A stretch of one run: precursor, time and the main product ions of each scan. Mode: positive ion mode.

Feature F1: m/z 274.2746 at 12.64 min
68.892 (17), 89.081 (15), 130.069 (15), 131.070 (16), 144.080 (15), 147.068 (29), 148.087 (14), 159.066 (24), 170.068 (13), 175.065 (100), 176.064 (14), 176.146 (13), 188.072 (52), 231.140 (24)

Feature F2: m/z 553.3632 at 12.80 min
112.068 (14), 177.113 (14), 200.869 (14), 226.209 (19), 279.154 (14), 326.303 (13), 347.163 (16), 373.352 (21), 472.312 (18), 530.333 (13), 550.626 (100), 551.364 (27), 551.409 (17), 551.632 (84)

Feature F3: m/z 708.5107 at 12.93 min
312.003 (13), 475.294 (14), 495.267 (52), 495.326 (15), 496.267 (26), 496.307 (13), 551.329 (100), 552.328 (37), 607.390 (70), 608.393 (49), 610.400 (13), 663.455 (49), 664.460 (42), 705.439 (13)

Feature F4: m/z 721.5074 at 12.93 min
107.967 (19), 158.970 (12), 176.067 (14), 216.921 (14), 226.953 (18), 251.161 (12), 298.023 (16), 424.276 (14), 537.431 (12), 541.017 (12), 608.991 (15), 664.457 (12), 685.435 (100), 721.509 (12)

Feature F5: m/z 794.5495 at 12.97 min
130.100 (18), 130.163 (29), 132.101 (34), 495.265 (36), 496.263 (22), 551.334 (51), 552.334 (22), 607.388 (100), 608.391 (59), 609.398 (26), 663.454 (67), 664.460 (55), 665.464 (40), 791.529 (22)

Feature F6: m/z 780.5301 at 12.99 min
118.085 (31), 122.098 (18), 200.129 (17), 203.118 (17), 247.113 (17), 495.261 (20), 551.333 (65), 552.328 (17), 553.332 (27), 607.386 (100), 608.394 (32), 663.455 (89), 664.463 (28), 777.536 (17)

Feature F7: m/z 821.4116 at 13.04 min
157.082 (8), 157.133 (8), 158.094 (13), 226.951 (10), 306.942 (8), 441.004 (8), 608.402 (9), 685.437 (100), 685.514 (12), 686.446 (80), 686.515 (12), 687.442 (17), 812.703 (9), 818.909 (9)

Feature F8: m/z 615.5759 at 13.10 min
150.933 (12), 158.960 (9), 176.024 (8), 176.066 (8), 184.891 (14), 216.923 (14), 226.948 (8), 237.085 (8), 297.819 (9), 324.896 (8), 523.269 (9), 574.366 (9), 613.412 (9), 615.576 (100)

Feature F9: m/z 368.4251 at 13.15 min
175.037 (9), 184.894 (10), 198.834 (8), 212.891 (5), 237.113 (7), 246.101 (6), 254.026 (10), 255.130 (7), 324.327 (21), 338.272 (8), 366.371 (7), 368.428 (100)

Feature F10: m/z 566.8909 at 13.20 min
90.978 (14), 138.153 (9), 158.964 (80), 160.974 (9), 176.065 (11), 221.141 (7), 226.952 (100), 227.949 (12), 230.994 (8), 252.871 (8), 278.143 (7), 310.309 (12), 324.926 (7), 371.120 (7)

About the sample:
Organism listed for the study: Homo sapiens
MS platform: maXis
Study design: Clinical bacterial isolates from cystic fibrosis patients were grown on Todd Hewitt agar and profiled by LC-MS. Runs include isolates of several species plus blanks and mixed controls.
Preparation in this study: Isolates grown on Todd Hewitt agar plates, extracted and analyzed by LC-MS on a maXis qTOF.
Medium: Todd Hewitt agar
Material: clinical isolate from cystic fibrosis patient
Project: CF Strains Todd Hewitt Agar
